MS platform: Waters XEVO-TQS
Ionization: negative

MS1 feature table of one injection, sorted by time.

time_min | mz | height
4.74 | 160.752 | 7.4e5
4.79 | 264.657 | 1.7e6
4.79 | 165.426 | 1.5e6
4.79 | 152.045 | 1.5e6
4.79 | 186.745 | 1.5e6
4.79 | 256.206 | 1.2e6
4.79 | 269.138 | 1.1e6
4.83 | 477.763 | 1.6e6
4.83 | 264.849 | 1.3e6
4.83 | 128.037 | 1.3e6
4.83 | 266.641 | 1.2e6
4.83 | 498.375 | 1.1e6
4.88 | 118.689 | 1.7e6
4.88 | 210.881 | 1.4e6
4.88 | 195.196 | 1.3e6
4.88 | 115.296 | 1.3e6
4.88 | 135.591 | 1.2e6
4.92 | 256.334 | 1.6e6
4.92 | 255.758 | 1.5e6
4.92 | 451.390 | 1.4e6
4.92 | 93.016 | 1.3e6
4.92 | 451.582 | 1.1e6
4.92 | 134.951 | 9.6e5
4.92 | 498.503 | 9.4e5
4.92 | 196.732 | 7.5e5
4.92 | 477.699 | 7.5e5
4.96 | 168.627 | 1.1e6
4.96 | 114.400 | 1.0e6
5.01 | 233.031 | 1.7e6
5.01 | 137.256 | 1.5e6
5.01 | 187.193 | 1.5e6
5.01 | 255.822 | 1.2e6
5.01 | 284.310 | 9.0e5
5.01 | 292.889 | 8.1e5
5.05 | 124.003 | 1.5e6
5.05 | 136.168 | 1.5e6
5.05 | 256.078 | 1.4e6
5.05 | 186.809 | 1.4e6
5.05 | 340.773 | 1.3e6
5.05 | 341.349 | 1.2e6
5.05 | 200.573 | 1.2e6
5.05 | 151.917 | 1.0e6
5.09 | 451.326 | 1.6e6
5.14 | 135.719 | 1.6e6
5.14 | 340.901 | 1.6e6
5.14 | 341.157 | 1.5e6
5.14 | 137.320 | 8.9e5
5.14 | 266.705 | 8.7e5
5.18 | 89.238 | 1.5e6
5.18 | 194.940 | 1.5e6
5.18 | 267.025 | 1.4e6
5.18 | 172.404 | 1.3e6
5.18 | 156.975 | 1.1e6
5.18 | 196.860 | 1.1e6
5.18 | 194.748 | 9.6e5
5.18 | 266.577 | 7.7e5
5.23 | 201.214 | 1.3e6
5.23 | 125.988 | 1.2e6
5.23 | 158.768 | 1.2e6
5.23 | 88.918 | 1.2e6
5.23 | 155.118 | 9.6e5
5.23 | 88.854 | 7.5e5
5.27 | 128.101 | 1.2e6
5.27 | 158.832 | 9.5e5
5.31 | 196.924 | 1.5e6
5.31 | 451.454 | 1.3e6
5.31 | 135.847 | 8.9e5
5.31 | 135.015 | 8.8e5
5.36 | 126.052 | 1.6e6
5.36 | 136.616 | 1.6e6
5.36 | 134.631 | 1.3e6
5.36 | 134.951 | 1.3e6
5.36 | 187.321 | 1.1e6
5.36 | 135.975 | 1.0e6
5.36 | 209.024 | 1.0e6
5.36 | 158.896 | 9.1e5
5.40 | 62.347 | 1.3e6
5.40 | 154.862 | 1.2e6
5.40 | 248.972 | 7.5e5
5.45 | 124.131 | 1.4e6
5.45 | 154.798 | 1.2e6
5.45 | 88.982 | 1.1e6
5.45 | 498.503 | 1.0e6
5.45 | 147.308 | 9.1e5
5.49 | 292.953 | 1.6e6
5.49 | 196.732 | 1.2e6
5.49 | 690.787 | 6.9e5
5.53 | 214.978 | 1.6e6
5.53 | 498.951 | 1.5e6
5.53 | 201.022 | 1.5e6
5.53 | 118.561 | 1.4e6
5.53 | 201.150 | 1.3e6
5.53 | 200.637 | 1.2e6
5.53 | 158.768 | 1.1e6
5.53 | 154.990 | 1.0e6
5.53 | 248.780 | 8.8e5
5.53 | 136.040 | 8.6e5
5.58 | 498.631 | 1.5e6
5.58 | 479.235 | 7.1e5
5.62 | 478.467 | 1.5e6
5.62 | 241.034 | 1.4e6
5.62 | 266.897 | 1.0e6
5.62 | 255.950 | 1.0e6
5.62 | 172.468 | 1.0e6
5.67 | 194.940 | 1.5e6
5.67 | 118.753 | 1.3e6
5.67 | 478.979 | 1.3e6
5.67 | 264.657 | 1.1e6
5.67 | 155.118 | 1.0e6
5.67 | 264.977 | 9.1e5
5.67 | 95.320 | 8.2e5
5.67 | 196.796 | 7.0e5
5.71 | 156.655 | 1.4e6
5.71 | 478.659 | 1.3e6
5.71 | 268.882 | 1.2e6
5.71 | 146.667 | 1.2e6
5.71 | 197.180 | 1.1e6
5.71 | 92.759 | 1.1e6
5.71 | 265.297 | 6.3e5
5.75 | 120.610 | 1.5e6
5.75 | 233.031 | 1.3e6
5.75 | 196.604 | 1.2e6
5.75 | 169.011 | 1.2e6
5.75 | 341.093 | 6.3e5
5.80 | 123.683 | 1.6e6
5.80 | 208.832 | 1.0e6
5.80 | 169.139 | 1.0e6
5.84 | 283.990 | 1.2e6
5.84 | 264.785 | 1.1e6
5.84 | 249.164 | 9.9e5
5.84 | 195.132 | 9.6e5
5.84 | 201.278 | 9.1e5
5.89 | 157.167 | 1.4e6
5.89 | 478.595 | 1.2e6
5.89 | 134.759 | 9.7e5
5.89 | 174.837 | 7.4e5
5.93 | 165.938 | 1.6e6
5.93 | 200.573 | 1.4e6
5.93 | 168.819 | 1.4e6
5.93 | 137.256 | 1.3e6
5.93 | 157.039 | 1.2e6
5.93 | 194.491 | 1.2e6
5.93 | 135.719 | 7.7e5
5.97 | 477.763 | 1.4e6
5.97 | 214.786 | 1.3e6
5.97 | 165.810 | 1.3e6
5.97 | 194.555 | 1.2e6
5.97 | 158.639 | 1.1e6
5.97 | 451.390 | 9.8e5
5.97 | 283.734 | 9.2e5
5.97 | 340.901 | 8.1e5
5.97 | 268.946 | 7.7e5
6.02 | 256.398 | 1.2e6
6.02 | 208.896 | 1.2e6
6.02 | 136.552 | 1.2e6
6.06 | 123.939 | 1.5e6
6.06 | 157.103 | 1.4e6
6.06 | 136.104 | 1.3e6
6.06 | 256.334 | 1.2e6
6.06 | 93.080 | 7.1e5
6.11 | 451.134 | 1.4e6
6.11 | 256.270 | 1.4e6
6.11 | 118.689 | 1.4e6
6.11 | 93.016 | 1.3e6
6.11 | 266.833 | 1.2e6
6.11 | 212.865 | 9.0e5
6.15 | 450.878 | 1.5e6
6.15 | 255.694 | 1.3e6
6.15 | 268.754 | 9.9e5
6.15 | 88.662 | 9.7e5
6.19 | 478.467 | 1.7e6
6.19 | 201.086 | 1.4e6
6.19 | 498.567 | 1.2e6
6.19 | 255.950 | 1.0e6
6.19 | 264.849 | 9.6e5
6.24 | 451.006 | 1.3e6
6.24 | 128.101 | 1.0e6
6.28 | 241.098 | 1.6e6
6.28 | 135.911 | 1.6e6
6.28 | 118.945 | 1.6e6
6.28 | 134.823 | 1.4e6
6.28 | 691.107 | 1.3e6
6.28 | 248.844 | 1.3e6
6.28 | 196.668 | 1.1e6
6.28 | 197.180 | 1.0e6
6.28 | 124.131 | 9.7e5
6.28 | 268.562 | 7.4e5
6.32 | 135.847 | 1.5e6
6.32 | 451.454 | 1.1e6
6.32 | 293.401 | 8.8e5
6.37 | 196.988 | 1.6e6
6.37 | 146.987 | 1.6e6
6.37 | 173.300 | 1.5e6
6.37 | 451.518 | 1.4e6
6.37 | 498.439 | 9.9e5
6.37 | 60.043 | 9.8e5
6.41 | 154.990 | 1.4e6
6.41 | 124.067 | 1.4e6
6.41 | 194.427 | 1.4e6
6.41 | 88.854 | 1.3e6
